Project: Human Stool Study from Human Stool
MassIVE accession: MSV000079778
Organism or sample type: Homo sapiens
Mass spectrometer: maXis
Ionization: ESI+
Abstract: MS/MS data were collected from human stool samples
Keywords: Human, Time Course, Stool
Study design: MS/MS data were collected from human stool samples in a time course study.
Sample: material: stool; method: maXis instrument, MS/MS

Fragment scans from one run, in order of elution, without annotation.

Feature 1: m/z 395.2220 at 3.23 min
Masse 174.992, Int. 100
Masse 158.994, Int. 55
Masse 170.994, Int. 47
Masse 173.009, Int. 44
Masse 185.011, Int. 41
Masse 331.175, Int. 38
Masse 313.168, Int. 31
Masse 181.054, Int. 30
Masse 199.025, Int. 29
Masse 176.984, Int. 28
Masse 160.989, Int. 28
Masse 189.006, Int. 27
Masse 187.028, Int. 27
Masse 186.999, Int. 26
Masse 199.001, Int. 26
Masse 349.187, Int. 23
Masse 184.986, Int. 22
Masse 153.018, Int. 21
Masse 130.996, Int. 20
Masse 118.967, Int. 20
Masse 169.028, Int. 20
Masse 128.965, Int. 19

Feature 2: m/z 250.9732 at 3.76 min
Masse 115.961, Int. 100
Masse 99.990, Int. 19
Masse 133.967, Int. 19
Masse 117.959, Int. 16
Masse 203.873, Int. 14
Masse 217.867, Int. 13
Masse 105.067, Int. 13
Masse 160.948, Int. 12
Masse 189.918, Int. 12
Masse 115.855, Int. 12
Masse 125.954, Int. 12
Masse 114.966, Int. 12
Masse 151.978, Int. 12
Masse 229.960, Int. 12
Masse 209.948, Int. 11
Masse 199.924, Int. 11
Masse 194.057, Int. 11
Masse 131.933, Int. 10
Masse 178.051, Int. 10
Masse 144.096, Int. 10
Masse 166.918, Int. 10
Masse 186.871, Int. 10

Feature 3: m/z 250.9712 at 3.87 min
Masse 115.959, Int. 100
Masse 133.971, Int. 33
Masse 117.963, Int. 28
Masse 226.953, Int. 19
Masse 188.974, Int. 16
Masse 227.960, Int. 16
Masse 152.948, Int. 14
Masse 131.085, Int. 14
Masse 116.987, Int. 14
Masse 177.910, Int. 14
Masse 203.937, Int. 14
Masse 188.875, Int. 13
Masse 140.043, Int. 12
Masse 218.954, Int. 12
Masse 247.976, Int. 12
Masse 141.893, Int. 12
Masse 97.992, Int. 12
Masse 98.963, Int. 12
Masse 167.857, Int. 12
Masse 140.995, Int. 11
Masse 203.884, Int. 11
Masse 186.914, Int. 11

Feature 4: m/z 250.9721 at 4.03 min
Masse 115.960, Int. 100
Masse 133.970, Int. 46
Masse 150.933, Int. 25
Masse 113.964, Int. 23
Masse 170.961, Int. 15
Masse 206.972, Int. 15
Masse 117.961, Int. 13
Masse 229.069, Int. 11
Masse 133.883, Int. 11
Masse 124.096, Int. 11
Masse 203.935, Int. 10
Masse 153.048, Int. 10
Masse 188.889, Int. 10
Masse 183.897, Int. 10
Masse 112.917, Int. 9
Masse 97.991, Int. 9
Masse 137.964, Int. 9
Masse 180.884, Int. 9
Masse 227.903, Int. 9
Masse 218.132, Int. 9
Masse 148.082, Int. 9
Masse 173.096, Int. 9

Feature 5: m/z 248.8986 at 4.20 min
Masse 115.959, Int. 100
Masse 133.973, Int. 30
Masse 116.962, Int. 15
Masse 174.898, Int. 14
Masse 113.965, Int. 12
Masse 156.884, Int. 12
Masse 190.867, Int. 12
Masse 198.925, Int. 10
Masse 167.908, Int. 10
Masse 124.087, Int. 9
Masse 137.959, Int. 9
Masse 150.965, Int. 9
Masse 203.935, Int. 9
Masse 126.949, Int. 8
Masse 219.876, Int. 8
Masse 144.923, Int. 8
Masse 220.876, Int. 8
Masse 162.867, Int. 8
Masse 132.974, Int. 8
Masse 144.890, Int. 8
Masse 224.925, Int. 8
Masse 236.884, Int. 8

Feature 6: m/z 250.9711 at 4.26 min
Masse 115.959, Int. 100
Masse 133.969, Int. 23
Masse 167.914, Int. 19
Masse 113.963, Int. 18
Masse 203.938, Int. 9
Masse 231.109, Int. 8
Masse 116.964, Int. 7
Masse 185.950, Int. 7
Masse 178.916, Int. 7
Masse 116.118, Int. 6
Masse 131.928, Int. 6
Masse 96.937, Int. 6
Masse 208.878, Int. 6
Masse 223.028, Int. 6
Masse 145.021, Int. 6
Masse 124.005, Int. 6
Masse 128.914, Int. 5
Masse 133.913, Int. 5
Masse 149.898, Int. 5
Masse 184.989, Int. 5
Masse 114.960, Int. 5
Masse 168.955, Int. 5

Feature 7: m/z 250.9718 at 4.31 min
Masse 115.959, Int. 100
Masse 133.969, Int. 29
Masse 113.962, Int. 23
Masse 134.971, Int. 13
Masse 170.960, Int. 11
Masse 188.973, Int. 10
Masse 99.989, Int. 10
Masse 97.989, Int. 10
Masse 114.966, Int. 9
Masse 206.946, Int. 9
Masse 152.947, Int. 9
Masse 237.879, Int. 8
Masse 197.936, Int. 8
Masse 54.950, Int. 8
Masse 192.909, Int. 8
Masse 117.961, Int. 8
Masse 117.996, Int. 8
Masse 235.991, Int. 8
Masse 190.907, Int. 8
Masse 98.986, Int. 7
Masse 111.966, Int. 7
Masse 168.918, Int. 7

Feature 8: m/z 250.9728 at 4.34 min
Masse 115.960, Int. 100
Masse 133.970, Int. 50
Masse 113.963, Int. 17
Masse 206.912, Int. 16
Masse 174.898, Int. 15
Masse 151.981, Int. 12
Masse 134.950, Int. 12
Masse 186.927, Int. 12
Masse 154.060, Int. 11
Masse 116.026, Int. 11
Masse 175.071, Int. 11
Masse 152.952, Int. 11
Masse 99.987, Int. 10
Masse 192.926, Int. 10
Masse 243.836, Int. 10
Masse 158.937, Int. 10
Masse 159.991, Int. 10
Masse 228.041, Int. 10
Masse 167.915, Int. 9
Masse 98.983, Int. 9
Masse 131.972, Int. 9
Masse 185.937, Int. 9

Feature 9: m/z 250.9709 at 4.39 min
Masse 115.959, Int. 100
Masse 133.968, Int. 45
Masse 113.965, Int. 26
Masse 167.972, Int. 18
Masse 168.921, Int. 17
Masse 97.988, Int. 16
Masse 160.912, Int. 16
Masse 194.101, Int. 14
Masse 170.931, Int. 13
Masse 107.931, Int. 13
Masse 173.007, Int. 13
Masse 188.971, Int. 12
Masse 208.006, Int. 12
Masse 170.019, Int. 12
Masse 181.924, Int. 12
Masse 159.025, Int. 12
Masse 117.962, Int. 11
Masse 211.854, Int. 11
Masse 187.923, Int. 11
Masse 114.945, Int. 10
Masse 116.956, Int. 10
Masse 162.959, Int. 10

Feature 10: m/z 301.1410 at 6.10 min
Masse 201.092, Int. 100
Masse 284.291, Int. 99
Masse 221.127, Int. 72
Masse 215.062, Int. 67
Masse 161.129, Int. 66
Masse 220.191, Int. 66
Masse 109.032, Int. 63
Masse 256.266, Int. 63
Masse 207.882, Int. 62
Masse 258.285, Int. 61
Masse 171.112, Int. 60
Masse 223.141, Int. 59
Masse 144.094, Int. 57
Masse 166.978, Int. 57
Masse 118.967, Int. 56
Masse 124.966, Int. 56
Masse 208.115, Int. 56
Masse 277.347, Int. 56
Masse 106.082, Int. 55
Masse 192.008, Int. 55
Masse 193.122, Int. 55
Masse 167.952, Int. 54

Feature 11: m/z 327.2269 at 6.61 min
Masse 327.227, Int. 100
Masse 325.214, Int. 12
Masse 149.024, Int. 7
Masse 115.967, Int. 6
Masse 192.984, Int. 5
Masse 106.082, Int. 5
Masse 118.137, Int. 5
Masse 203.143, Int. 4
Masse 230.859, Int. 4
Masse 134.820, Int. 4
Masse 157.010, Int. 4
Masse 117.965, Int. 4
Masse 165.114, Int. 4
Masse 255.172, Int. 4
Masse 255.023, Int. 4
Masse 212.116, Int. 4
Masse 116.971, Int. 4
Masse 149.862, Int. 4
Masse 129.090, Int. 4
Masse 217.198, Int. 4
Masse 233.898, Int. 4
Masse 264.887, Int. 4

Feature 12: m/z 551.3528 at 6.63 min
Masse 551.348, Int. 100
Masse 113.028, Int. 14
Masse 327.221, Int. 13
Masse 121.070, Int. 11
Masse 408.899, Int. 11
Masse 186.004, Int. 11
Masse 135.114, Int. 10
Masse 224.965, Int. 10
Masse 440.088, Int. 10
Masse 490.083, Int. 10
Masse 319.018, Int. 10
Masse 155.073, Int. 10
Masse 216.077, Int. 10
Masse 356.181, Int. 10
Masse 450.815, Int. 10
Masse 452.332, Int. 10
Masse 201.021, Int. 10
Masse 301.138, Int. 10
Masse 140.066, Int. 9
Masse 509.255, Int. 9
Masse 252.275, Int. 9
Masse 267.170, Int. 9

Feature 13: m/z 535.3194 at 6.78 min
Masse 535.321, Int. 100
Masse 264.267, Int. 39
Masse 282.280, Int. 23
Masse 252.268, Int. 17
Masse 265.277, Int. 14
Masse 265.324, Int. 14
Masse 160.987, Int. 13
Masse 175.081, Int. 13
Masse 313.814, Int. 13
Masse 359.192, Int. 13
Masse 281.267, Int. 12
Masse 356.113, Int. 12
Masse 366.976, Int. 12
Masse 111.044, Int. 12
Masse 228.103, Int. 12
Masse 327.236, Int. 11
Masse 343.032, Int. 11
Masse 317.019, Int. 11
Masse 266.183, Int. 11
Masse 319.971, Int. 11
Masse 532.382, Int. 11
Masse 426.316, Int. 11

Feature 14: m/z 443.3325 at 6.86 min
Masse 443.332, Int. 100
Masse 441.301, Int. 15
Masse 304.084, Int. 13
Masse 345.160, Int. 12
Masse 311.137, Int. 11
Masse 175.113, Int. 11
Masse 249.121, Int. 11
Masse 216.946, Int. 10
Masse 354.147, Int. 10
Masse 353.168, Int. 10
Masse 405.278, Int. 10
Masse 157.988, Int. 10
Masse 189.020, Int. 10
Masse 210.037, Int. 10
Masse 300.266, Int. 10
Masse 134.971, Int. 9
Masse 151.987, Int. 9
Masse 121.101, Int. 9
Masse 213.082, Int. 9
Masse 339.104, Int. 9
Masse 200.886, Int. 9
Masse 317.158, Int. 9

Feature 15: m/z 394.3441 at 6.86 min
Masse 394.345, Int. 100
Masse 134.097, Int. 13
Masse 177.004, Int. 11
Masse 323.271, Int. 9
Masse 281.254, Int. 9
Masse 109.103, Int. 9
Masse 286.185, Int. 9
Masse 355.213, Int. 9
Masse 133.100, Int. 9
Masse 272.124, Int. 8
Masse 350.160, Int. 8
Masse 199.028, Int. 8
Masse 309.216, Int. 8
Masse 143.015, Int. 7
Masse 248.044, Int. 7
Masse 252.146, Int. 7
Masse 113.047, Int. 7
Masse 169.053, Int. 7
Masse 271.073, Int. 7
Masse 128.984, Int. 7
Masse 267.141, Int. 7
Masse 259.093, Int. 7

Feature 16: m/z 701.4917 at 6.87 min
Masse 327.225, Int. 100
Masse 373.231, Int. 84
Masse 328.227, Int. 25
Masse 329.236, Int. 17
Masse 264.274, Int. 16
Masse 371.255, Int. 16
Masse 374.235, Int. 10
Masse 330.285, Int. 9
Masse 184.073, Int. 9
Masse 83.918, Int. 9
Masse 375.240, Int. 8
Masse 285.308, Int. 8
Masse 605.061, Int. 8
Masse 257.069, Int. 8
Masse 374.827, Int. 8
Masse 90.972, Int. 8
Masse 253.284, Int. 8
Masse 378.330, Int. 7
Masse 294.217, Int. 7
Masse 253.069, Int. 7
Masse 297.241, Int. 7
Masse 433.993, Int. 7

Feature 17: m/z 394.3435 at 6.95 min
Masse 394.345, Int. 100
Masse 134.096, Int. 15
Masse 174.986, Int. 10
Masse 123.051, Int. 10
Masse 170.992, Int. 10
Masse 135.105, Int. 10
Masse 215.062, Int. 10
Masse 272.135, Int. 10
Masse 192.989, Int. 9
Masse 198.999, Int. 8
Masse 199.027, Int. 8
Masse 207.055, Int. 8
Masse 161.129, Int. 8
Masse 187.001, Int. 8
Masse 211.145, Int. 8
Masse 225.056, Int. 8
Masse 149.012, Int. 8
Masse 160.116, Int. 8
Masse 333.179, Int. 8
Masse 351.030, Int. 8
Masse 355.274, Int. 8
Masse 124.994, Int. 8

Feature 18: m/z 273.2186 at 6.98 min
Masse 273.217, Int. 100
Masse 175.146, Int. 34
Masse 119.085, Int. 29
Masse 147.073, Int. 29
Masse 141.075, Int. 27
Masse 201.164, Int. 25
Masse 149.101, Int. 25
Masse 173.096, Int. 22
Masse 155.085, Int. 22
Masse 259.200, Int. 21
Masse 215.145, Int. 21
Masse 235.878, Int. 20
Masse 136.118, Int. 18
Masse 191.182, Int. 17
Masse 121.102, Int. 17
Masse 121.953, Int. 17
Masse 112.969, Int. 16
Masse 255.213, Int. 16
Masse 136.084, Int. 15
Masse 95.086, Int. 15
Masse 97.065, Int. 15
Masse 133.926, Int. 15

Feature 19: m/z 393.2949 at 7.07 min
Masse 149.022, Int. 100
Masse 158.997, Int. 29
Masse 185.012, Int. 22
Masse 130.998, Int. 20
Masse 184.985, Int. 20
Masse 167.035, Int. 19
Masse 160.972, Int. 18
Masse 173.011, Int. 17
Masse 209.080, Int. 17
Masse 170.995, Int. 16
Masse 140.000, Int. 15
Masse 150.030, Int. 15
Masse 174.987, Int. 12
Masse 331.176, Int. 12
Masse 203.023, Int. 12
Masse 183.064, Int. 11
Masse 187.032, Int. 11
Masse 116.974, Int. 11
Masse 134.097, Int. 11
Masse 336.215, Int. 11
Masse 140.985, Int. 10
Masse 161.124, Int. 10

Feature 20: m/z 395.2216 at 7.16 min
Masse 174.990, Int. 100
Masse 173.010, Int. 63
Masse 156.979, Int. 48
Masse 170.994, Int. 48
Masse 189.004, Int. 46
Masse 199.000, Int. 42
Masse 184.985, Int. 41
Masse 158.993, Int. 40
Masse 169.032, Int. 36
Masse 331.178, Int. 35
Masse 167.037, Int. 32
Masse 116.983, Int. 31
Masse 199.025, Int. 29
Masse 203.023, Int. 28
Masse 160.990, Int. 25
Masse 176.986, Int. 24
Masse 313.166, Int. 24
Masse 145.014, Int. 24
Masse 140.000, Int. 23
Masse 187.004, Int. 22
Masse 142.996, Int. 20
Masse 155.006, Int. 19

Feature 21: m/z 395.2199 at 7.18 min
Masse 174.987, Int. 100
Masse 170.996, Int. 77
Masse 189.004, Int. 60
Masse 156.980, Int. 57
Masse 158.994, Int. 52
Masse 184.986, Int. 48
Masse 173.008, Int. 46
Masse 167.036, Int. 41
Masse 157.016, Int. 37
Masse 199.002, Int. 36
Masse 313.167, Int. 34
Masse 187.010, Int. 32
Masse 331.175, Int. 31
Masse 185.010, Int. 31
Masse 176.985, Int. 30
Masse 199.023, Int. 29
Masse 142.999, Int. 27
Masse 145.009, Int. 26
Masse 213.044, Int. 26
Masse 160.991, Int. 24
Masse 315.159, Int. 21
Masse 177.002, Int. 21

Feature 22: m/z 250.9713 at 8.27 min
Masse 115.959, Int. 100
Masse 133.970, Int. 50
Masse 167.917, Int. 15
Masse 113.961, Int. 14
Masse 97.988, Int. 12
Masse 168.917, Int. 10
Masse 152.943, Int. 9
Masse 117.959, Int. 8
Masse 151.981, Int. 8
Masse 174.909, Int. 8
Masse 218.869, Int. 8
Masse 116.961, Int. 7
Masse 206.974, Int. 7
Masse 140.874, Int. 7
Masse 192.943, Int. 7
Masse 230.005, Int. 7
Masse 117.998, Int. 6
Masse 128.891, Int. 6
Masse 188.965, Int. 6
Masse 95.976, Int. 6
Masse 127.869, Int. 6
Masse 165.000, Int. 6

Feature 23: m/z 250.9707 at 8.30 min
Masse 115.959, Int. 100
Masse 133.968, Int. 32
Masse 167.918, Int. 19
Masse 113.965, Int. 18
Masse 152.979, Int. 10
Masse 165.000, Int. 9
Masse 155.056, Int. 8
Masse 101.947, Int. 8
Masse 208.951, Int. 7
Masse 109.931, Int. 7
Masse 116.959, Int. 7
Masse 204.952, Int. 7
Masse 83.079, Int. 7
Masse 137.971, Int. 7
Masse 179.904, Int. 7
Masse 230.911, Int. 7
Masse 148.981, Int. 7
Masse 158.921, Int. 7
Masse 120.976, Int. 7
Masse 159.915, Int. 7
Masse 162.898, Int. 7
Masse 231.963, Int. 7

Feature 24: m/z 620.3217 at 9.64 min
Masse 540.006, Int. 100
Masse 120.077, Int. 56
Masse 393.971, Int. 49
Masse 475.981, Int. 47
Masse 477.987, Int. 42
Masse 558.018, Int. 35
Masse 474.156, Int. 35
Masse 393.009, Int. 33
Masse 417.312, Int. 32
Masse 483.219, Int. 32
Masse 291.945, Int. 32
Masse 332.991, Int. 32
Masse 347.955, Int. 32
Masse 497.259, Int. 32
Masse 525.102, Int. 31
Masse 284.907, Int. 30
Masse 473.183, Int. 30
Masse 177.005, Int. 29
Masse 289.935, Int. 29
Masse 299.211, Int. 29
Masse 397.466, Int. 29
Masse 289.959, Int. 29

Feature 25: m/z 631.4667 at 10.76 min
Masse 327.230, Int. 100
Masse 328.235, Int. 24
Masse 351.251, Int. 13
Masse 325.216, Int. 12
Masse 329.228, Int. 8
Masse 271.166, Int. 8
Masse 301.149, Int. 8
Masse 327.090, Int. 8
Masse 265.238, Int. 8
Masse 171.211, Int. 8
Masse 309.142, Int. 8
Masse 369.246, Int. 8
Masse 287.115, Int. 8
Masse 301.080, Int. 8
Masse 286.069, Int. 8
Masse 333.009, Int. 8
Masse 105.010, Int. 7
Masse 50.992, Int. 7
Masse 162.913, Int. 7
Masse 191.067, Int. 7
Masse 326.203, Int. 7
Masse 353.295, Int. 7

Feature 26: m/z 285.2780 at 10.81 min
Masse 210.882, Int. 100
Masse 128.062, Int. 99
Masse 283.202, Int. 89
Masse 115.965, Int. 88
Masse 143.085, Int. 88
Masse 171.112, Int. 84
Masse 199.108, Int. 84
Masse 217.162, Int. 84
Masse 215.137, Int. 83
Masse 220.867, Int. 80
Masse 225.162, Int. 80
Masse 213.166, Int. 71
Masse 214.129, Int. 70
Masse 187.142, Int. 66
Masse 139.115, Int. 63
Masse 283.234, Int. 63
Masse 121.102, Int. 62
Masse 111.121, Int. 60
Masse 201.057, Int. 59
Masse 260.167, Int. 59
Masse 161.102, Int. 58
Masse 238.871, Int. 58

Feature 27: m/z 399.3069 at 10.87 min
Masse 399.308, Int. 100
Masse 311.260, Int. 16
Masse 153.104, Int. 14
Masse 185.024, Int. 14
Masse 380.306, Int. 13
Masse 142.993, Int. 12
Masse 121.042, Int. 12
Masse 295.180, Int. 12
Masse 177.000, Int. 11
Masse 135.082, Int. 11
Masse 138.139, Int. 11
Masse 161.000, Int. 11
Masse 312.144, Int. 11
Masse 333.176, Int. 11
Masse 227.093, Int. 11
Masse 102.953, Int. 10
Masse 163.118, Int. 10
Masse 331.784, Int. 10
Masse 339.152, Int. 10
Masse 201.165, Int. 10
Masse 273.126, Int. 10
Masse 296.205, Int. 10

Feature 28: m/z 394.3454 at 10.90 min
Masse 394.345, Int. 100
Masse 134.101, Int. 23
Masse 184.069, Int. 14
Masse 150.027, Int. 13
Masse 351.175, Int. 13
Masse 323.254, Int. 12
Masse 350.225, Int. 12
Masse 379.315, Int. 12
Masse 229.045, Int. 11
Masse 159.119, Int. 9
Masse 347.217, Int. 9
Masse 149.026, Int. 9
Masse 189.171, Int. 8
Masse 306.119, Int. 8
Masse 349.236, Int. 8
Masse 185.011, Int. 8
Masse 304.955, Int. 8
Masse 131.085, Int. 8
Masse 158.966, Int. 8
Masse 209.094, Int. 8
Masse 173.003, Int. 8
Masse 282.222, Int. 8

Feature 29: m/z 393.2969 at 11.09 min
Masse 149.023, Int. 100
Masse 134.095, Int. 26
Masse 189.002, Int. 26
Masse 313.167, Int. 19
Masse 184.071, Int. 18
Masse 391.205, Int. 17
Masse 167.033, Int. 17
Masse 153.016, Int. 16
Masse 170.995, Int. 16
Masse 150.027, Int. 13
Masse 173.013, Int. 11
Masse 199.000, Int. 11
Masse 322.862, Int. 11
Masse 156.977, Int. 10
Masse 203.022, Int. 10
Masse 95.082, Int. 10
Masse 197.095, Int. 10
Masse 140.989, Int. 9
Masse 347.228, Int. 9
Masse 243.002, Int. 9
Masse 119.883, Int. 9
Masse 196.056, Int. 8

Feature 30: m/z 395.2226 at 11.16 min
Masse 174.991, Int. 100
Masse 185.009, Int. 77
Masse 173.009, Int. 77
Masse 189.005, Int. 70
Masse 170.995, Int. 65
Masse 158.996, Int. 63
Masse 199.000, Int. 57
Masse 184.985, Int. 54
Masse 331.179, Int. 54
Masse 156.979, Int. 49
Masse 313.168, Int. 39
Masse 213.040, Int. 36
Masse 142.999, Int. 36
Masse 157.015, Int. 34
Masse 349.189, Int. 33
Masse 177.005, Int. 32
Masse 130.999, Int. 31
Masse 200.996, Int. 29
Masse 199.022, Int. 29
Masse 191.003, Int. 27
Masse 139.999, Int. 26
Masse 152.993, Int. 25

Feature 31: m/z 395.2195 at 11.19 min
Masse 170.996, Int. 100
Masse 189.004, Int. 93
Masse 174.992, Int. 92
Masse 173.008, Int. 75
Masse 158.995, Int. 66
Masse 116.972, Int. 54
Masse 145.013, Int. 54
Masse 200.997, Int. 47
Masse 199.003, Int. 46
Masse 115.963, Int. 41
Masse 186.983, Int. 38
Masse 157.012, Int. 36
Masse 181.050, Int. 36
Masse 142.996, Int. 35
Masse 184.987, Int. 35
Masse 313.166, Int. 33
Masse 126.967, Int. 32
Masse 331.178, Int. 32
Masse 191.011, Int. 31
Masse 167.007, Int. 30
Masse 185.005, Int. 29
Masse 155.038, Int. 29

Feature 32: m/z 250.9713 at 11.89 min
Masse 115.959, Int. 100
Masse 117.960, Int. 29
Masse 133.966, Int. 21
Masse 185.921, Int. 19
Masse 203.933, Int. 16
Masse 196.156, Int. 14
Masse 114.968, Int. 12
Masse 116.957, Int. 12
Masse 210.926, Int. 12
Masse 113.967, Int. 11
Masse 205.924, Int. 11
Masse 131.971, Int. 11
Masse 152.000, Int. 11
Masse 133.082, Int. 10
Masse 208.943, Int. 10
Masse 216.841, Int. 10
Masse 165.959, Int. 10
Masse 186.023, Int. 10
Masse 177.912, Int. 10
Masse 100.988, Int. 9
Masse 191.939, Int. 9
Masse 47.908, Int. 9

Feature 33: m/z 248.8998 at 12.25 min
Masse 115.959, Int. 100
Masse 133.969, Int. 24
Masse 208.945, Int. 19
Masse 113.965, Int. 17
Masse 179.908, Int. 16
Masse 118.071, Int. 11
Masse 107.045, Int. 11
Masse 167.914, Int. 11
Masse 185.942, Int. 11
Masse 140.074, Int. 10
Masse 147.988, Int. 10
Masse 247.248, Int. 10
Masse 116.964, Int. 10
Masse 128.989, Int. 10
Masse 212.871, Int. 10
Masse 128.971, Int. 10
Masse 221.873, Int. 10
Masse 168.995, Int. 9
Masse 140.941, Int. 9
Masse 151.981, Int. 9
Masse 186.844, Int. 9
Masse 190.908, Int. 9

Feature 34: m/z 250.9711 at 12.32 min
Masse 115.959, Int. 100
Masse 133.970, Int. 36
Masse 203.938, Int. 15
Masse 185.924, Int. 15
Masse 113.967, Int. 14
Masse 99.989, Int. 9
Masse 153.038, Int. 9
Masse 208.933, Int. 9
Masse 168.930, Int. 8
Masse 162.986, Int. 8
Masse 168.122, Int. 8
Masse 212.974, Int. 8
Masse 226.877, Int. 8
Masse 163.083, Int. 7
Masse 152.947, Int. 7
Masse 125.961, Int. 7
Masse 183.074, Int. 7
Masse 229.056, Int. 7
Masse 97.989, Int. 7
Masse 133.995, Int. 7
Masse 206.978, Int. 7
Masse 98.961, Int. 7

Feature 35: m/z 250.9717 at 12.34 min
Masse 115.960, Int. 100
Masse 133.969, Int. 50
Masse 113.965, Int. 24
Masse 99.990, Int. 15
Masse 97.991, Int. 14
Masse 167.912, Int. 14
Masse 227.909, Int. 14
Masse 185.924, Int. 12
Masse 135.871, Int. 11
Masse 205.907, Int. 11
Masse 219.890, Int. 11
Masse 121.103, Int. 11
Masse 116.958, Int. 11
Masse 149.916, Int. 11
Masse 184.943, Int. 11
Masse 198.849, Int. 11
Masse 95.015, Int. 11
Masse 152.950, Int. 11
Masse 156.893, Int. 10
Masse 195.871, Int. 10
Masse 220.889, Int. 10
Masse 127.972, Int. 10

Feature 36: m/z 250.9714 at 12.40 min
Masse 115.959, Int. 100
Masse 133.968, Int. 24
Masse 116.958, Int. 17
Masse 97.994, Int. 17
Masse 167.915, Int. 15
Masse 224.929, Int. 13
Masse 148.974, Int. 10
Masse 226.956, Int. 10
Masse 203.011, Int. 10
Masse 162.138, Int. 9
Masse 208.935, Int. 9
Masse 117.996, Int. 9
Masse 151.966, Int. 9
Masse 178.114, Int. 8
Masse 131.977, Int. 8
Masse 193.931, Int. 8
Masse 203.936, Int. 8
Masse 162.932, Int. 8
Masse 188.963, Int. 8
Masse 190.080, Int. 8
Masse 155.971, Int. 8
Masse 183.891, Int. 8

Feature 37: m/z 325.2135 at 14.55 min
Masse 325.213, Int. 100
Masse 149.025, Int. 24
Masse 219.880, Int. 18
Masse 107.054, Int. 15
Masse 197.887, Int. 15
Masse 199.021, Int. 15
Masse 96.123, Int. 15
Masse 172.128, Int. 15
Masse 171.097, Int. 14
Masse 177.010, Int. 13
Masse 224.028, Int. 13
Masse 286.278, Int. 13
Masse 277.024, Int. 13
Masse 123.118, Int. 12
Masse 198.976, Int. 12
Masse 136.115, Int. 12
Masse 214.027, Int. 12
Masse 228.896, Int. 12
Masse 234.898, Int. 12
Masse 323.181, Int. 12
Masse 133.980, Int. 12
Masse 164.067, Int. 12

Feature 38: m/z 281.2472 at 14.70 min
Masse 149.024, Int. 100
Masse 150.025, Int. 20
Masse 247.245, Int. 15
Masse 121.027, Int. 13
Masse 135.120, Int. 12
Masse 149.128, Int. 12
Masse 161.136, Int. 9
Masse 162.995, Int. 8
Masse 214.897, Int. 8
Masse 222.876, Int. 8
Masse 139.112, Int. 8
Masse 170.079, Int. 8
Masse 200.248, Int. 8
Masse 224.156, Int. 8
Masse 88.929, Int. 8
Masse 93.071, Int. 8
Masse 105.072, Int. 8
Masse 191.172, Int. 7
Masse 167.086, Int. 7
Masse 212.120, Int. 7
Masse 240.268, Int. 7
Masse 228.892, Int. 7

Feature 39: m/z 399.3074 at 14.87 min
Masse 399.311, Int. 100
Masse 357.245, Int. 17
Masse 184.068, Int. 17
Masse 153.090, Int. 16
Masse 297.312, Int. 13
Masse 179.033, Int. 13
Masse 158.063, Int. 12
Masse 356.291, Int. 12
Masse 111.112, Int. 12
Masse 150.097, Int. 12
Masse 165.000, Int. 12
Masse 335.182, Int. 12
Masse 351.222, Int. 12
Masse 372.201, Int. 12
Masse 129.054, Int. 12
Masse 256.082, Int. 11
Masse 308.248, Int. 11
Masse 121.101, Int. 11
Masse 123.122, Int. 11
Masse 161.134, Int. 11
Masse 397.153, Int. 11
Masse 161.036, Int. 11

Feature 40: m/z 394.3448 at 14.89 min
Masse 394.344, Int. 100
Masse 134.094, Int. 26
Masse 173.011, Int. 8
Masse 214.090, Int. 8
Masse 184.176, Int. 7
Masse 181.165, Int. 7
Masse 350.254, Int. 7
Masse 296.127, Int. 7
Masse 199.003, Int. 6
Masse 322.255, Int. 6
Masse 115.969, Int. 6
Masse 126.088, Int. 6
Masse 189.002, Int. 6
Masse 330.135, Int. 6
Masse 102.090, Int. 6
Masse 142.982, Int. 6
Masse 161.094, Int. 6
Masse 215.016, Int. 6
Masse 219.163, Int. 6
Masse 331.187, Int. 6
Masse 137.092, Int. 6
Masse 190.107, Int. 6

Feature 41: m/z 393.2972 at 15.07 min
Masse 149.024, Int. 100
Masse 174.992, Int. 40
Masse 185.011, Int. 24
Masse 116.986, Int. 21
Masse 173.011, Int. 19
Masse 150.026, Int. 18
Masse 184.988, Int. 18
Masse 167.034, Int. 17
Masse 170.993, Int. 17
Masse 189.003, Int. 17
Masse 161.001, Int. 13
Masse 303.223, Int. 13
Masse 195.100, Int. 13
Masse 227.046, Int. 13
Masse 332.817, Int. 13
Masse 126.967, Int. 13
Masse 213.225, Int. 13
Masse 264.297, Int. 13
Masse 241.070, Int. 12
Masse 350.332, Int. 12
Masse 143.011, Int. 12
Masse 158.993, Int. 12

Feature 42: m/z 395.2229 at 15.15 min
Masse 174.991, Int. 100
Masse 189.006, Int. 100
Masse 170.993, Int. 96
Masse 158.996, Int. 63
Masse 173.009, Int. 56
Masse 185.010, Int. 55
Masse 116.970, Int. 43
Masse 331.177, Int. 37
Masse 176.987, Int. 36
Masse 130.998, Int. 36
Masse 181.052, Int. 35
Masse 199.000, Int. 35
Masse 115.965, Int. 32
Masse 184.986, Int. 31
Masse 209.081, Int. 31
Masse 313.166, Int. 31
Masse 167.035, Int. 30
Masse 199.028, Int. 29
Masse 145.015, Int. 26
Masse 186.982, Int. 25
Masse 187.002, Int. 25
Masse 191.011, Int. 25

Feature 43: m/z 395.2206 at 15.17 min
Masse 174.991, Int. 100
Masse 170.994, Int. 81
Masse 189.007, Int. 78
Masse 173.006, Int. 76
Masse 158.995, Int. 63
Masse 185.010, Int. 56
Masse 184.983, Int. 51
Masse 331.174, Int. 43
Masse 167.037, Int. 41
Masse 183.045, Int. 38
Masse 126.965, Int. 37
Masse 116.980, Int. 36
Masse 156.980, Int. 36
Masse 143.000, Int. 35
Masse 198.999, Int. 35
Masse 313.165, Int. 32
Masse 332.165, Int. 32
Masse 160.989, Int. 32
Masse 349.183, Int. 29
Masse 140.990, Int. 27
Masse 173.990, Int. 27
Masse 187.004, Int. 26

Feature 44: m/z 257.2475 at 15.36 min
Masse 115.964, Int. 100
Masse 117.958, Int. 29
Masse 192.873, Int. 29
Masse 194.869, Int. 27
Masse 233.898, Int. 25
Masse 228.895, Int. 25
Masse 217.885, Int. 20
Masse 212.873, Int. 20
Masse 167.863, Int. 20
Masse 235.892, Int. 20
Masse 232.869, Int. 19
Masse 215.891, Int. 19
Masse 193.877, Int. 18
Masse 213.878, Int. 17
Masse 202.869, Int. 17
Masse 210.883, Int. 17
Masse 186.872, Int. 16
Masse 229.888, Int. 16
Masse 184.044, Int. 16
Masse 217.862, Int. 14
Masse 203.868, Int. 13
Masse 133.977, Int. 13

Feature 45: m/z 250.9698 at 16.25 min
Masse 115.960, Int. 100
Masse 133.970, Int. 52
Masse 113.964, Int. 20
Masse 97.989, Int. 13
Masse 170.961, Int. 10
Masse 136.091, Int. 10
Masse 192.890, Int. 10
Masse 136.934, Int. 9
Masse 161.129, Int. 9
Masse 152.956, Int. 9
Masse 203.942, Int. 9
Masse 218.099, Int. 9
Masse 186.921, Int. 8
Masse 107.069, Int. 8
Masse 146.916, Int. 8
Masse 155.973, Int. 8
Masse 186.998, Int. 8
Masse 228.921, Int. 8
Masse 156.935, Int. 8
Masse 146.031, Int. 8
Masse 168.926, Int. 8
Masse 148.983, Int. 8

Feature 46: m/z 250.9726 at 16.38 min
Masse 115.960, Int. 100
Masse 133.969, Int. 20
Masse 114.951, Int. 14
Masse 116.959, Int. 14
Masse 168.924, Int. 13
Masse 167.914, Int. 12
Masse 203.941, Int. 12
Masse 136.976, Int. 11
Masse 152.948, Int. 11
Masse 240.850, Int. 11
Masse 198.874, Int. 10
Masse 113.963, Int. 10
Masse 217.938, Int. 10
Masse 208.887, Int. 10
Masse 162.971, Int. 9
Masse 230.929, Int. 9
Masse 99.988, Int. 9
Masse 175.119, Int. 9
Masse 75.004, Int. 9
Masse 110.021, Int. 9
Masse 185.891, Int. 9
Masse 149.936, Int. 9

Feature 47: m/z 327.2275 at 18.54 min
Masse 325.211, Int. 100
Masse 327.228, Int. 71
Masse 243.880, Int. 16
Masse 235.895, Int. 16
Masse 111.118, Int. 15
Masse 205.850, Int. 15
Masse 186.220, Int. 13
Masse 107.090, Int. 13
Masse 137.069, Int. 13
Masse 98.981, Int. 12
Masse 105.086, Int. 12
Masse 161.021, Int. 12
Masse 188.963, Int. 12
Masse 255.091, Int. 12
Masse 298.087, Int. 12
Masse 228.883, Int. 12
Masse 217.889, Int. 12
Masse 145.007, Int. 12
Masse 227.142, Int. 12
Masse 285.293, Int. 12
Masse 143.001, Int. 11
Masse 95.092, Int. 11

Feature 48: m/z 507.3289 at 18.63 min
Masse 507.329, Int. 100
Masse 142.060, Int. 19
Masse 207.016, Int. 12
Masse 505.011, Int. 12
Masse 276.116, Int. 12
Masse 171.062, Int. 11
Masse 491.219, Int. 10
Masse 367.116, Int. 10
Masse 184.018, Int. 10
Masse 260.123, Int. 10
Masse 301.146, Int. 10
Masse 191.010, Int. 10
Masse 381.194, Int. 10
Masse 437.099, Int. 10
Masse 317.263, Int. 10
Masse 329.083, Int. 10
Masse 287.185, Int. 9
Masse 469.384, Int. 9
Masse 235.157, Int. 9
Masse 337.980, Int. 9
Masse 336.199, Int. 9
Masse 298.102, Int. 8

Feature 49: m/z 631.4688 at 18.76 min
Masse 327.231, Int. 100
Masse 328.231, Int. 28
Masse 343.220, Int. 11
Masse 283.262, Int. 11
Masse 184.890, Int. 9
Masse 455.956, Int. 8
Masse 225.064, Int. 7
Masse 302.144, Int. 6
Masse 329.191, Int. 6
Masse 305.243, Int. 6
Masse 327.697, Int. 6
Masse 386.252, Int. 6
Masse 221.136, Int. 6
Masse 168.863, Int. 6
Masse 308.269, Int. 6
Masse 506.239, Int. 6
Masse 335.269, Int. 6
Masse 436.055, Int. 6
Masse 208.913, Int. 5
Masse 431.063, Int. 5
Masse 208.101, Int. 5
Masse 150.899, Int. 5

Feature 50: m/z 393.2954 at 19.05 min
Masse 149.022, Int. 100
Masse 150.027, Int. 30
Masse 189.005, Int. 19
Masse 134.094, Int. 18
Masse 153.017, Int. 16
Masse 199.019, Int. 16
Masse 126.964, Int. 14
Masse 331.169, Int. 14
Masse 184.978, Int. 13
Masse 163.110, Int. 10
Masse 260.047, Int. 10
Masse 121.028, Int. 10
Masse 185.012, Int. 10
Masse 149.855, Int. 10
Masse 170.990, Int. 10
Masse 134.952, Int. 9
Masse 145.018, Int. 9
Masse 200.022, Int. 9
Masse 167.039, Int. 9
Masse 179.028, Int. 9
Masse 213.044, Int. 9
Masse 294.801, Int. 9

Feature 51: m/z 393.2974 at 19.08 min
Masse 149.022, Int. 100
Masse 174.991, Int. 34
Masse 134.096, Int. 24
Masse 157.017, Int. 24
Masse 150.027, Int. 20
Masse 198.994, Int. 20
Masse 189.004, Int. 17
Masse 173.010, Int. 17
Masse 165.018, Int. 16
Masse 349.188, Int. 16
Masse 184.985, Int. 15
Masse 158.988, Int. 14
Masse 331.169, Int. 14
Masse 340.204, Int. 13
Masse 257.082, Int. 13
Masse 153.016, Int. 12
Masse 151.124, Int. 12
Masse 188.068, Int. 12
Masse 241.072, Int. 12
Masse 374.105, Int. 12
Masse 235.110, Int. 11
Masse 304.113, Int. 11

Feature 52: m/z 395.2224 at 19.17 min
Masse 189.006, Int. 100
Masse 158.994, Int. 73
Masse 174.990, Int. 72
Masse 185.006, Int. 63
Masse 313.163, Int. 59
Masse 173.009, Int. 58
Masse 130.999, Int. 50
Masse 170.995, Int. 50
Masse 187.003, Int. 45
Masse 156.976, Int. 43
Masse 181.049, Int. 42
Masse 199.002, Int. 42
Masse 157.019, Int. 41
Masse 184.984, Int. 39
Masse 116.969, Int. 37
Masse 331.180, Int. 37
Masse 153.022, Int. 34
Masse 160.985, Int. 34
Masse 199.028, Int. 34
Masse 176.988, Int. 31
Masse 167.034, Int. 29
Masse 142.998, Int. 28
